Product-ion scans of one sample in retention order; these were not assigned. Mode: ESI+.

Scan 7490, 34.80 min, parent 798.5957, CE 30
strong (>30%): 86.097 162.956 184.074
medium (5-30%): 71.074 577.521 739.466 740.472
weak (<5%): 81.071 95.086 125.000 163.960 186.011 189.179 191.172 406.481 578.523 615.467 678.013 748.819

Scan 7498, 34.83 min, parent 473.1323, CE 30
strong (>30%): 53.950 60.026 69.962 75.916 77.889 104.007 113.986 193.003 203.246 300.038 370.903 473.130

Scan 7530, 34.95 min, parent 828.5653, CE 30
strong (>30%): 86.097 162.957 164.955 504.346 763.784
medium (5-30%): 93.037 96.957 99.134 133.910 146.982

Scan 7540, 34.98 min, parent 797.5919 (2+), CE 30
strong (>30%): 184.074
medium (5-30%): 146.982 504.346 603.536 625.518 626.521 749.510 808.585
weak (<5%): 125.000 162.956 185.078 604.538 739.468 750.513 786.605 809.587

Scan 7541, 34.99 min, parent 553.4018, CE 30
strong (>30%): 108.115 182.978 323.101 329.880 449.493 468.392

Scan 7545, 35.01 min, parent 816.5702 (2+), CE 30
strong (>30%): 146.982 162.956 603.537 625.518 626.521 749.511 765.487 808.586
medium (5-30%): 135.117 139.072 164.954 184.073 265.253 277.139 289.138 467.255 504.347 505.353 604.541 605.545 627.526 750.513 766.488 767.490 809.588 824.559 825.568 826.567
weak (<5%): 127.073 147.985 155.127 192.217 197.510 247.244

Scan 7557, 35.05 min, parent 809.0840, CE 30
strong (>30%): 146.982
medium (5-30%): 86.097 95.086 603.537 604.537 625.518 626.523 749.510
weak (<5%): 67.055 69.071 71.074 81.071 83.086 97.102 109.102 121.102 135.117 147.986 265.252 467.253 750.515

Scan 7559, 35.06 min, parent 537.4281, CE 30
strong (>30%): 208.207 537.429
medium (5-30%): 167.056 196.207 226.217 299.061 300.063 301.061
weak (<5%): 91.058 223.064

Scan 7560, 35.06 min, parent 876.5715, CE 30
strong (>30%): 86.097 146.982 625.516
medium (5-30%): 162.957 435.491 504.344 505.346 603.537 604.542 626.516 730.348 749.509 750.508 808.581 809.570
weak (<5%): 69.071 104.107 206.168 266.926 610.018 747.888

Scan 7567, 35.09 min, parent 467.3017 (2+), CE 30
strong (>30%): 89.061 133.086
medium (5-30%): 73.029 80.055 87.045 91.588 91.594 102.068 124.081 134.089 149.118 155.099 177.112 221.139
weak (<5%): 66.311 70.644 82.819 90.064 105.650 146.094 164.105 193.573 238.425 275.126 283.178 302.772 382.420

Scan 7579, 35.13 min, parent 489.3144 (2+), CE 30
strong (>30%): 89.061 133.086 207.102
medium (5-30%): 73.029 80.055 87.045 91.592 102.068 134.090 149.118 155.100 177.113 221.139 327.253
weak (<5%): 68.448 69.071 71.086 73.066 102.883 109.360 124.080 196.713 328.258 459.049 503.816 852.673

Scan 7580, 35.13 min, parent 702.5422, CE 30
strong (>30%): 57.071 70.977 71.086 85.102 92.017 340.225 560.541
medium (5-30%): 50.026

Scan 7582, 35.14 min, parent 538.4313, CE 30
strong (>30%): 208.206 538.432
medium (5-30%): 52.920 90.865 167.056 196.206 209.210 226.217 299.063 300.063 301.061

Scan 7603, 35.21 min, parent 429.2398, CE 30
strong (>30%): 95.870 104.936 105.920 116.995 205.221 247.073 275.209 310.782 314.036 327.079

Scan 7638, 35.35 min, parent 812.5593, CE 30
strong (>30%): 184.074
medium (5-30%): 86.097 185.077 207.999
weak (<5%): 125.000 162.956

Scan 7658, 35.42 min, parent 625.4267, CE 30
strong (>30%): 65.540 75.810 85.537 91.591 91.595 101.343 126.790 164.646 379.713 385.000 440.917

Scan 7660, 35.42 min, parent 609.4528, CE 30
strong (>30%): 341.213 355.070
medium (5-30%): 73.048 91.058 167.056 239.096 285.011 291.231 299.062 342.217 418.997 609.456
weak (<5%): 89.913 199.252 258.766 549.040 567.335

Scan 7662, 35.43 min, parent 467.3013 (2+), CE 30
strong (>30%): 89.061 133.086
medium (5-30%): 73.029 80.055 87.045 91.593 102.068 134.090 149.118 177.113 221.139 283.177
weak (<5%): 67.127 86.124 90.064 102.162 102.349 107.071 124.081 124.584 126.933 131.071 155.100 164.104 176.797 181.085 183.221 199.125 227.330 241.068 356.939 358.122 914.377

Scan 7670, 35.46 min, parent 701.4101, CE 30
strong (>30%): 701.410
medium (5-30%): 62.899 64.912 79.910 222.149 416.506
weak (<5%): 77.936

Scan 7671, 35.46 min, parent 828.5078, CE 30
strong (>30%): 457.202 475.215 517.260
medium (5-30%): 179.974 197.985 223.973 254.011 321.212 339.223 339.291 381.268 440.226 444.220 458.203 476.217 500.246 518.259 725.542 757.879 782.501 808.582
weak (<5%): 71.074 104.109 114.010 200.952 334.840

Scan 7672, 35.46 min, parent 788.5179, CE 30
strong (>30%): 184.074
medium (5-30%): 86.097 185.077 788.519
weak (<5%): 125.000 167.980 186.078 441.238

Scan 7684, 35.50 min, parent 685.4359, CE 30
strong (>30%): 685.437
weak (<5%): 62.064 91.058 100.026 165.159 166.043 169.820 220.207 243.196 286.357 365.300 492.556 627.519

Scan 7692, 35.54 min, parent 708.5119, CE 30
strong (>30%): 439.204 495.267 551.326 607.391
medium (5-30%): 69.035 224.951 259.103 329.967 383.142 440.207 496.268 552.332 608.400 627.222 663.462

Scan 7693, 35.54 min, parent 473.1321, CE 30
strong (>30%): 50.873 66.613 76.067 91.591 91.597 112.376 128.328 139.722 421.545
medium (5-30%): 53.966 77.189

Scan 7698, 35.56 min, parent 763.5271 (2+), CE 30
strong (>30%): 184.074 475.214 598.224 603.537
medium (5-30%): 121.102 185.077 265.253 457.205 476.216 517.261 518.267 537.167 555.180 580.212 599.224 604.538 611.204 739.465 782.503 875.461 876.450
weak (<5%): 109.102 111.117 122.871 125.000 135.117 149.133 161.517 186.078 290.934 308.738 339.290 458.202 527.372 612.211 835.995

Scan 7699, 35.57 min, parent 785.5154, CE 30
strong (>30%): 184.074
medium (5-30%): 86.097
weak (<5%): 125.000

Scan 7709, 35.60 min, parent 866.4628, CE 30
strong (>30%): 100.034 441.240 561.870 737.270 804.496

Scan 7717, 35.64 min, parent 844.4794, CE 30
strong (>30%): 102.937 460.185 473.173 490.189 491.188 603.537 723.015 761.849
medium (5-30%): 81.878 244.159 309.058 337.181

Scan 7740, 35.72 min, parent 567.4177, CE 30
strong (>30%): 91.593
medium (5-30%): 59.327 75.217 114.296 250.011 301.723 558.128

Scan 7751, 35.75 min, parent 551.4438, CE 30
strong (>30%): 551.444
medium (5-30%): 222.222
weak (<5%): 210.222 240.232 445.361 493.201

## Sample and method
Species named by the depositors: Reticulitermes speratus
Acquired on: Q Exactive
Run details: tissue: Soldier midgut content; isolate: SMC_MT552; organism: Reticulitermes speratus
